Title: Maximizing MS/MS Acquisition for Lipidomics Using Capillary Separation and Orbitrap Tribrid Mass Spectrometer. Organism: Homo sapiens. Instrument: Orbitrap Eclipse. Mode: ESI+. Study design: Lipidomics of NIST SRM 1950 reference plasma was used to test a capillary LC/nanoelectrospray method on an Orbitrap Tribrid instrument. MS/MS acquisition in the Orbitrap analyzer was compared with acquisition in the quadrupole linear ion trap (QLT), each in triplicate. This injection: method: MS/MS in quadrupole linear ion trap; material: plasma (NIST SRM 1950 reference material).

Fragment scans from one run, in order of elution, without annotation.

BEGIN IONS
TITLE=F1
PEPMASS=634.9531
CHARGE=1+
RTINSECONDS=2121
253.3010 8
264.2600 56
265.2770 100
266.3080 43
282.2931 9
283.2590 9
284.2190 7
356.6541 35
384.0791 5
384.8460 61
398.4810 11
399.0161 13
399.8810 12
413.7480 4
426.9760 38
427.7180 5
440.8620 19
441.7621 32
442.3130 8
442.8890 6
455.7010 9
467.9481 7
468.8221 70
482.8590 11
483.8200 20
484.3070 8
496.9041 4
498.0401 6
509.6691 5
510.9110 61
512.0320 7
525.8950 28
553.0580 62
585.0810 6
616.7991 17
617.3980 4
END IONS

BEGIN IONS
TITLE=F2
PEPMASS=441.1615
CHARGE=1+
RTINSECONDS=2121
56.9530 3
83.0700 3
95.0380 3
99.1370 100
135.1421 2
158.9561 6
265.2960 3
315.1280 9
352.1600 34
356.6711 7
381.1820 7
385.0780 4
398.8970 3
END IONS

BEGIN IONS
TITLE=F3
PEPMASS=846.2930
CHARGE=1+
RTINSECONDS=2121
72.9830 5
91.0350 5
149.0290 21
166.9551 25
183.9650 5
221.1631 47
225.0530 75
226.9731 9
238.2060 3
239.0660 100
240.0770 4
268.8020 2
281.0940 5
285.0161 5
286.3420 16
295.0820 32
299.0850 56
302.7590 3
313.1210 7
354.9680 4
355.3290 4
369.2040 42
431.8680 2
464.3891 4
502.4160 2
663.6281 5
692.2250 2
718.0430 3
753.5590 2
759.6930 3
770.2090 3
787.4890 4
END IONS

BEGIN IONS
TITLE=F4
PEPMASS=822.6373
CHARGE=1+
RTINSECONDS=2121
86.1070 4
184.0990 100
184.9881 4
264.2220 10
292.1811 14
639.4941 9
642.8820 4
763.7451 5
END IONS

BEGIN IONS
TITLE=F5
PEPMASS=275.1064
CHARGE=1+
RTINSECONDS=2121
56.9400 7
66.9420 4
69.0341 5
71.0800 5
81.1090 15
83.0690 6
85.0711 6
93.1100 7
105.0061 100
107.0330 3
111.1340 9
119.1510 3
121.1590 3
123.1110 36
130.9381 6
133.0901 4
135.1450 15
147.0190 10
149.0881 22
151.0640 7
158.8760 5
163.1430 7
165.0311 5
175.0210 9
190.9790 5
196.7650 6
197.0730 41
201.0900 12
204.7881 7
205.1220 3
215.1540 11
217.1601 10
229.1910 6
231.2640 5
247.0360 3
257.0141 20
END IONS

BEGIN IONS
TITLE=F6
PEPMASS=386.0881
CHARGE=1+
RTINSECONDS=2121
72.9181 12
73.9330 15
91.0321 19
95.0390 4
100.0610 8
149.0381 20
150.0190 6
159.9300 3
166.9911 11
168.1700 3
173.0780 5
216.8711 3
218.9871 13
220.9760 26
221.9031 17
222.2230 9
225.0500 54
226.0760 68
226.7510 4
227.0880 3
228.0600 12
239.0730 17
240.0590 29
245.0020 13
262.8120 5
296.1330 11
297.1530 4
298.8420 5
299.1690 4
300.0020 15
327.1150 10
333.2241 4
355.6910 3
356.3611 3
357.8110 100
369.2030 3
END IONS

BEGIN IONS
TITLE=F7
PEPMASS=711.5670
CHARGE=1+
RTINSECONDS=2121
66.9600 4
80.9860 4
83.0021 7
84.9151 6
95.1280 5
98.9650 5
111.1311 7
123.0220 4
137.1040 5
184.2250 5
254.0390 4
380.6891 7
398.8371 4
411.3500 11
412.4250 27
420.4900 5
437.1770 19
437.5190 13
437.9601 5
438.3720 36
439.0051 9
440.1880 5
465.7400 4
466.3751 11
510.9910 5
523.3210 5
524.4790 7
532.8100 4
570.5370 100
571.0911 7
574.9230 4
578.2960 9
578.6790 10
587.9350 5
599.3491 4
693.6590 6
END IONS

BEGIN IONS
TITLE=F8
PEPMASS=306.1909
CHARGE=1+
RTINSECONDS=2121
56.9300 4
68.9500 4
72.9650 13
81.0511 2
85.9020 3
87.9641 7
96.0191 2
97.9280 2
99.0670 100
99.9280 5
107.0951 3
112.9780 7
123.9980 2
144.9980 3
149.1451 2
151.9771 3
161.1051 2
161.8570 3
164.0481 12
165.0360 8
174.0560 2
175.0381 2
179.1141 4
193.9140 4
203.9240 2
216.2421 2
216.8060 2
217.2040 3
227.2800 3
246.2250 6
260.1950 2
262.2320 2
263.7350 2
264.2681 2
287.9410 4
288.2950 7
END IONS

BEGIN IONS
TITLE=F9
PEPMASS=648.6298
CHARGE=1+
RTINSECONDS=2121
173.0620 3
183.8600 5
184.2200 3
261.9570 4
262.2680 37
264.2590 88
265.8490 3
266.2660 12
278.3381 5
280.2371 5
282.2730 21
298.3200 7
337.4051 3
384.9240 8
398.8970 3
412.9860 3
422.8220 3
440.8881 9
443.2371 4
455.6830 5
457.4090 3
483.2281 3
496.3051 4
496.9840 4
498.3241 4
507.0410 5
536.5070 6
548.9271 9
577.5350 3
581.0651 5
591.6580 3
592.3311 5
600.5031 3
613.7940 3
630.6570 27
648.6230 100
END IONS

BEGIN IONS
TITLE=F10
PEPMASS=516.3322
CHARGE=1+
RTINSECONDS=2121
70.9380 4
85.1110 19
90.0350 4
99.0101 5
100.0810 12
103.9910 6
107.8921 5
119.0050 74
135.0431 12
142.1430 4
155.1991 7
182.8220 5
185.0311 8
189.9731 5
195.0851 8
199.7830 5
228.9570 6
237.8100 5
239.0020 4
255.0760 5
317.0161 6
327.0731 24
354.7340 6
355.2530 100
404.4970 10
414.7821 13
415.2431 8
422.2170 7
435.3230 7
451.8050 15
456.1600 14
457.3230 5
481.5310 8
498.2390 8
498.7230 4
499.4380 12
END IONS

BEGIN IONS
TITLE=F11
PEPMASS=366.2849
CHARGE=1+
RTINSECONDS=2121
55.0180 9
58.9591 76
60.0900 9
66.9871 14
68.9580 36
74.0360 19
81.0370 25
82.9891 13
95.0761 24
97.0911 28
101.0470 100
102.1180 9
109.0260 16
114.0170 40
115.1550 18
117.1030 11
121.1601 14
123.0890 12
125.1450 13
141.9490 22
149.0380 15
157.0190 30
160.0451 17
168.0490 16
226.1390 9
236.0411 14
281.8660 10
284.2450 17
285.2141 11
291.8850 12
308.0940 20
320.2290 13
331.3410 23
338.3500 9
348.2060 14
349.2910 34
END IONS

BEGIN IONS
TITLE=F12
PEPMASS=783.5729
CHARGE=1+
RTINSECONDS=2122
86.1001 5
146.9940 2
184.0450 100
185.0580 15
578.4750 2
600.6290 5
724.5831 3
END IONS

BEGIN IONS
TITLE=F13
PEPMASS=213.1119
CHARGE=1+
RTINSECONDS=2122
54.9180 30
56.9610 61
66.9900 9
69.0741 100
72.9450 8
78.9530 14
81.0821 16
83.0091 32
84.9731 5
86.9340 5
92.9530 9
97.0250 17
99.0270 69
107.0410 10
109.0100 19
110.9960 16
119.0671 8
124.9930 9
126.0090 34
127.0330 11
129.0721 9
135.1391 11
137.0171 10
138.9680 9
141.1591 54
142.1310 8
142.9620 9
146.9780 5
153.0170 9
157.1080 36
166.9100 8
170.9780 10
177.0770 5
185.1511 28
186.1271 5
195.1050 13
END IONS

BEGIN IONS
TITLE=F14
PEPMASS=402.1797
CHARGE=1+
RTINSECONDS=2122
72.9170 6
73.8891 3
81.0060 2
91.0340 5
99.0900 100
129.0630 3
139.1501 2
148.9930 9
149.9610 3
167.0520 6
167.9900 3
171.1830 16
185.0621 6
202.1330 2
221.1020 10
222.1460 10
225.0620 17
225.9731 31
227.2330 2
239.0100 13
240.0161 14
270.0920 3
281.8831 3
295.0601 5
296.0510 23
299.1410 5
300.0950 10
314.2100 7
END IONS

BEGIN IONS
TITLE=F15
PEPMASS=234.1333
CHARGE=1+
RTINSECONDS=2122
54.9420 9
57.0220 19
57.9990 5
58.9790 6
67.0341 2
70.9600 5
73.0020 4
83.0200 12
85.0750 3
86.0870 4
89.0250 12
95.0690 6
98.9930 7
101.0320 15
103.0740 2
109.0541 2
111.0520 61
121.9320 6
127.1180 5
128.8930 16
135.1230 4
137.1801 3
144.0470 4
146.9480 27
149.9791 4
155.0330 71
158.1960 2
161.0341 4
164.0411 5
173.0510 100
188.0421 2
191.9240 4
199.1311 19
206.0690 4
215.9851 5
216.9910 80
END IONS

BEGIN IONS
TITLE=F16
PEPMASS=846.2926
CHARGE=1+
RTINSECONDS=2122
72.9751 16
85.8831 6
91.0031 8
149.0290 42
151.0801 14
166.9950 21
169.0781 10
184.0920 100
220.9220 26
221.2431 27
222.1120 24
223.0790 28
225.0250 78
226.0360 16
227.0850 43
238.9050 58
239.2100 31
240.0381 20
240.9780 36
281.0710 8
295.0970 35
296.1541 21
297.0821 15
299.0721 47
301.0050 20
355.0770 9
369.2521 11
370.0000 12
371.2810 23
431.1380 6
485.3420 9
597.4490 6
619.9741 11
625.4800 6
665.5261 17
789.4850 12
END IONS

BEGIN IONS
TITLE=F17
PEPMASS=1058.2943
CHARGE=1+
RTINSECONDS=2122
149.0611 35
149.9720 15
167.0720 17
220.8960 14
221.1980 27
223.1730 25
225.0540 49
226.0601 20
227.0190 22
228.8231 14
239.0980 80
240.1970 46
241.0601 36
280.9460 22
283.8931 14
285.1420 34
286.9480 23
298.9041 100
299.3610 13
300.0091 55
300.8650 43
301.2721 32
343.0511 15
355.1160 92
356.0721 40
357.0461 71
358.1090 28
358.9341 58
360.0800 28
360.7600 19
361.1260 37
361.9050 17
416.1011 42
417.0210 18
430.1500 17
430.9980 18
END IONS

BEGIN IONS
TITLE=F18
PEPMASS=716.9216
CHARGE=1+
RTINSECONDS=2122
356.6630 14
357.7910 26
384.7340 32
385.7191 67
398.9070 6
399.9880 13
400.6710 16
400.9800 17
401.7281 10
425.8350 7
426.8180 38
427.7751 67
441.8790 13
442.7930 30
468.7960 18
469.8600 73
473.7430 9
480.9070 7
483.8190 15
484.8000 39
496.9360 11
511.0020 18
511.9490 100
514.7271 7
515.9041 33
516.7241 10
522.8710 18
528.0370 9
537.9130 14
542.8651 12
543.8751 32
564.9930 18
565.8400 21
580.0690 63
592.9690 18
606.9481 48
END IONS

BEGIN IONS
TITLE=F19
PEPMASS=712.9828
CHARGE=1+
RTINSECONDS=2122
142.1621 12
354.0520 22
369.8560 11
382.0220 27
393.7910 17
397.0200 17
397.7601 35
413.6731 20
423.6820 45
424.1110 53
428.1351 11
437.8000 16
438.7170 25
439.1350 29
439.9920 11
452.9010 12
465.8231 80
480.8180 51
507.1410 15
507.8530 100
508.4901 31
511.7660 49
533.8260 12
537.2690 15
539.7631 33
540.1400 28
560.9460 21
561.8060 12
575.6470 24
576.0081 72
588.8040 21
589.2900 14
603.0311 43
603.3780 13
676.7401 10
694.9140 20
END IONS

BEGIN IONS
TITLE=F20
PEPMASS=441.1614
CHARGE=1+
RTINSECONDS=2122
58.9781 17
69.0171 14
88.0331 19
99.0040 100
100.0241 25
102.1200 26
110.8740 11
116.8971 11
123.1490 23
133.1280 8
142.1221 9
149.8110 8
153.0340 10
157.0880 9
158.9911 12
189.8700 9
200.0260 8
202.0410 10
216.0790 11
313.1960 12
316.2361 18
325.1980 9
334.7570 7
347.3610 8
353.1820 42
355.8741 18
357.1581 7
357.9940 25
371.3680 15
371.8450 61
382.2101 25
385.9980 17
389.4061 17
399.7260 34
424.8660 9
425.3780 8
END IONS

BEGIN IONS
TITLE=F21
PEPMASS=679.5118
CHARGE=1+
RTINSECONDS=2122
94.9130 10
123.0210 10
131.0841 12
163.0490 9
184.1351 18
209.1710 30
210.2030 27
211.1150 8
228.1070 15
293.1730 8
307.9611 9
309.2391 19
326.3710 13
337.2811 12
376.1370 8
393.4850 11
408.8980 10
409.4201 12
423.0400 10
435.3641 24
452.4160 16
454.0311 8
511.2110 87
531.5140 10
551.1980 8
555.0900 8
562.1470 16
598.6020 9
616.3570 8
623.5880 14
626.5910 11
638.1260 9
643.5260 31
661.3690 30
661.7400 100
662.3071 11
END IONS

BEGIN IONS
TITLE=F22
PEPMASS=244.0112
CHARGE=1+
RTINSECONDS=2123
54.9631 10
57.9380 2
69.0390 57
73.0601 10
83.0060 4
84.9301 3
88.0361 2
95.0631 4
97.0961 9
99.0260 3
100.0581 7
111.1531 5
112.0491 4
114.0490 3
115.0891 100
116.0041 3
121.9470 2
128.0500 2
131.8980 5
133.1150 3
134.0661 3
135.9930 3
146.0680 4
159.8790 5
161.8760 20
182.9480 5
185.9080 2
200.2020 3
204.1370 4
216.1840 4
218.0971 8
228.0620 4
229.0780 3
END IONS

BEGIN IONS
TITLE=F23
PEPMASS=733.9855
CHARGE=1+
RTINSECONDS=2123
121.0060 29
125.1350 12
184.0320 100
356.7030 24
382.0321 16
384.7850 29
385.7690 19
386.6771 11
424.4770 11
426.8940 74
441.7470 26
442.9340 13
467.8751 12
468.8831 46
472.8581 13
486.7740 12
495.8461 17
510.9450 34
511.2900 18
514.0700 10
514.6821 19
515.0670 18
515.6810 17
521.9190 13
526.7520 18
536.0641 11
542.8411 32
543.3860 17
564.1210 28
567.9630 23
578.9370 99
621.2530 10
652.5490 11
655.5160 13
663.9970 10
715.9330 29
END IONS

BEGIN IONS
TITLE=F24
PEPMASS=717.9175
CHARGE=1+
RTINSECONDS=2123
86.0730 18
183.9040 69
184.2070 36
356.9500 13
359.4450 13
359.9190 19
384.8181 23
386.6901 39
387.6530 61
399.9800 16
400.8120 13
402.8651 30
429.2530 17
429.9440 57
443.9030 42
470.9790 25
471.7861 36
475.6731 15
486.0001 17
486.8620 33
496.8490 21
498.8231 13
510.7820 18
512.8710 15
513.9191 100
517.8630 31
524.6720 15
525.9400 34
539.8920 21
545.8530 42
566.7980 32
567.8721 19
581.9030 57
594.8820 18
608.7820 21
658.8401 14
END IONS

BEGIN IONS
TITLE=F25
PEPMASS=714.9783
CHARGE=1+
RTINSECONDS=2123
355.7401 30
382.6820 15
383.8120 86
397.7160 10
398.2331 8
398.9720 24
399.8380 16
424.7460 16
425.2610 11
425.8300 94
439.7891 13
440.7940 21
441.2271 10
441.8080 10
466.9440 16
467.7630 52
468.1551 16
471.7520 11
479.0790 9
481.8121 7
482.8571 42
494.9490 7
506.9401 7
508.7841 14
509.9840 100
513.7980 55
514.7000 9
520.9120 7
521.6230 8
541.8900 40
548.8461 9
563.0060 22
563.9450 18
577.9100 64
590.9561 30
605.0760 58
END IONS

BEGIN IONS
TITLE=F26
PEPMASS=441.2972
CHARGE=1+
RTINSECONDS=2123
57.0371 6
69.0470 4
70.9250 3
80.9720 7
83.1180 4
84.9810 2
97.1180 4
99.0551 100
102.0621 3
111.0770 4
117.1370 3
120.9621 4
135.0090 2
153.0501 4
159.0801 18
170.8680 3
175.1051 3
181.1050 10
199.2070 3
202.9360 3
215.1870 3
216.8321 3
265.1300 4
313.3040 2
314.9240 2
315.2810 8
328.0171 2
329.1250 3
351.9920 26
381.3051 15
385.0500 4
424.2020 2
END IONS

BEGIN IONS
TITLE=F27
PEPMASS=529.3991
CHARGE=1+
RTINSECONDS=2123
86.1110 7
102.0760 17
103.1150 8
183.9720 100
452.2630 3
473.1580 2
473.5380 2
511.4580 18
END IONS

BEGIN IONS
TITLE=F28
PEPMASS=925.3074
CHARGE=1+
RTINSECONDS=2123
149.0231 33
150.0210 16
150.9751 26
166.9770 42
168.0410 25
169.0181 20
221.1010 61
222.0710 35
223.0880 65
224.0611 20
225.0961 66
226.0161 55
227.0011 81
227.9750 34
229.1010 22
239.0740 100
240.1070 59
240.9671 92
242.0590 36
243.0930 16
282.9820 14
295.1020 21
296.0351 28
297.1310 49
298.0740 29
299.0700 45
299.9980 42
301.0540 63
301.9220 37
302.8380 13
313.2140 10
315.0810 10
357.1700 11
371.1121 20
372.1170 16
373.0730 12
END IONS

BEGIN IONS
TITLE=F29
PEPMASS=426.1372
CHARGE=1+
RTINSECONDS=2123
58.8970 5
71.0680 4
80.9280 3
81.9561 3
87.0801 3
88.0311 4
101.0700 13
109.1371 4
133.0241 4
139.1491 2
177.2231 2
179.1031 4
184.0421 3
202.0550 3
210.1131 6
227.0661 2
228.9821 31
231.0810 2
240.1550 2
271.0011 21
283.2161 2
288.9060 6
298.2440 2
317.2040 2
349.2760 14
354.8921 6
355.8100 100
358.0380 2
368.4320 3
370.0210 7
373.0720 3
377.8670 4
383.9230 9
390.2721 3
397.9420 5
409.0811 7
END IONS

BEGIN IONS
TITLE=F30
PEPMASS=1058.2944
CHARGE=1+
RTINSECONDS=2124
90.9900 20
149.0190 28
151.1041 21
167.0590 46
221.0041 34
221.9951 36
223.0760 50
225.0350 39
226.0821 28
226.9481 23
239.0540 60
240.0660 37
241.1041 27
284.9020 27
285.8000 19
287.0571 23
299.0960 92
300.0961 100
301.0410 81
302.0441 25
302.8560 21
347.0940 17
355.2000 49
356.0230 71
356.8600 37
357.2020 49
358.0191 48
359.0260 78
359.8850 29
360.9870 82
417.0910 16
417.9290 31
420.7830 15
429.1070 31
431.0790 24
503.1810 15
END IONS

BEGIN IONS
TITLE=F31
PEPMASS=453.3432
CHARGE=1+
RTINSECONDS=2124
56.9300 10
69.0360 6
71.0530 7
73.0091 5
80.9860 5
83.0620 7
84.9621 11
89.0560 8
95.0340 10
100.0570 5
109.0570 5
113.0140 7
123.0461 9
141.1611 7
149.1261 5
175.0570 5
196.9871 5
202.7641 4
209.1680 33
210.2110 17
226.1350 6
239.2030 7
241.2371 8
243.2150 5
304.9170 5
321.0800 4
326.1931 10
336.1251 14
340.1720 6
355.9700 7
369.2890 4
376.0970 4
395.2650 8
411.0700 8
425.4120 5
435.2840 100
END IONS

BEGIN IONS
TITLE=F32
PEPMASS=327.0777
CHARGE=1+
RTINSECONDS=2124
54.9190 2
56.9430 7
67.0670 3
69.0731 3
69.9801 4
72.9530 9
81.0620 3
85.0191 5
95.0910 4
96.9751 6
98.9520 30
114.1461 2
129.9920 2
137.1440 4
153.1590 2
153.8541 3
172.0290 5
187.0690 4
209.2190 4
213.1360 4
221.0480 59
223.1240 2
225.0950 37
226.7940 5
233.1890 4
234.1261 5
239.0620 100
244.2981 3
251.8880 2
252.2580 3
268.1410 3
283.2080 3
292.1471 2
293.7550 2
310.2161 9
311.1280 3
END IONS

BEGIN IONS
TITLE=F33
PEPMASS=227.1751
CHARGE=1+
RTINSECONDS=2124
54.9841 100
56.9901 2
69.0850 3
72.9721 19
83.0161 50
94.9830 2
100.0861 3
107.0491 2
121.0930 2
209.0930 4
END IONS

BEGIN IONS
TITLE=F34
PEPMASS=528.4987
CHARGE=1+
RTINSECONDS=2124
71.1030 4
74.0780 3
85.0760 16
85.9830 2
87.1181 3
102.0940 100
104.0741 10
111.0460 2
184.1290 11
283.1690 3
358.1161 2
370.9631 3
402.4820 6
402.8910 3
456.1470 2
475.3900 2
510.4360 2
END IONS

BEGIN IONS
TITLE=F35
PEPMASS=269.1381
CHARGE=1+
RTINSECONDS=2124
42.9580 6
54.9250 37
56.9840 31
69.9470 4
70.9270 23
80.0750 3
80.9931 5
83.0190 5
84.9950 10
88.0760 9
89.0050 3
93.0310 6
97.0620 6
99.0480 100
100.0380 56
105.0011 4
109.0910 6
112.1280 4
123.0161 7
143.0661 3
150.9841 3
154.0061 5
158.0470 23
168.0200 10
168.9191 3
172.0680 3
174.1500 3
184.0401 5
196.9140 5
200.1630 11
209.9500 8
213.8710 3
214.1850 3
224.0151 4
228.0991 8
241.9861 8
END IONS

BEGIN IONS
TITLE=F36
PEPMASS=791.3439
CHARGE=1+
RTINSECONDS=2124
86.1050 3
104.0090 3
146.9571 4
184.1040 100
184.9590 2
314.3340 18
315.2830 32
609.5160 4
651.5560 5
774.5240 3
775.3510 11
775.7451 2
END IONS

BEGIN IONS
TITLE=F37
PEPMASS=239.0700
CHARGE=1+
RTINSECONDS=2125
55.0130 6
56.9370 29
58.9731 16
69.0031 14
71.0411 14
73.0680 23
81.0141 16
83.0431 13
85.0220 10
88.9700 32
91.0411 91
93.0300 11
95.1000 25
97.0850 14
98.9931 5
104.9930 29
107.0090 11
109.1140 12
119.0541 14
121.1251 9
123.1060 29
133.1640 19
137.1300 9
143.0041 6
150.9740 6
155.0360 8
161.0880 11
162.8950 7
163.2110 10
165.1140 8
182.9170 6
183.2211 5
193.0831 11
197.0121 6
211.2080 7
221.0941 100
END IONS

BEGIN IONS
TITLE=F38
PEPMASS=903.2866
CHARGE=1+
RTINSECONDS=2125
75.0661 5
90.9760 9
148.9931 42
150.0750 8
166.9510 37
168.1470 6
168.9050 7
184.0891 4
221.0831 64
222.1960 20
223.1671 18
225.0550 100
225.9600 24
226.9940 37
229.0171 5
239.1000 74
240.0760 25
240.9590 20
281.0511 8
282.9770 4
285.0290 5
295.0770 20
296.0150 5
296.9430 6
299.0540 63
300.0520 23
300.7671 10
301.0820 7
313.0620 6
355.2780 5
356.1240 3
357.0540 4
358.9741 4
369.0320 6
370.2001 5
628.4641 4
END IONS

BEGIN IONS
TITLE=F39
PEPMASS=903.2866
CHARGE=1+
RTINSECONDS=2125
90.9420 5
149.0441 35
166.9901 27
220.7740 3
221.1090 64
225.0070 100
227.0580 16
239.0851 96
281.0050 7
285.1060 3
295.0391 17
299.1260 60
312.9221 5
313.3900 2
355.0921 9
358.9250 4
369.0561 9
369.3811 2
END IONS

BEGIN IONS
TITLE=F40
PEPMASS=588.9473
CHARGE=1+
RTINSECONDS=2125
130.0510 11
285.1750 10
335.1081 10
356.9060 32
357.2070 16
358.1521 70
371.6710 28
372.0700 25
372.7270 100
373.7621 16
388.8400 18
390.3531 11
398.8560 20
399.4780 28
399.9581 39
408.3521 11
413.9400 25
414.7470 16
415.2180 20
426.0360 10
431.8190 11
439.2830 11
440.8730 35
441.7671 91
456.8221 29
465.8891 10
476.3700 9
477.0120 12
477.9270 11
482.7710 10
483.8911 27
505.9751 9
507.9731 18
515.8691 15
530.1620 9
547.9041 11
END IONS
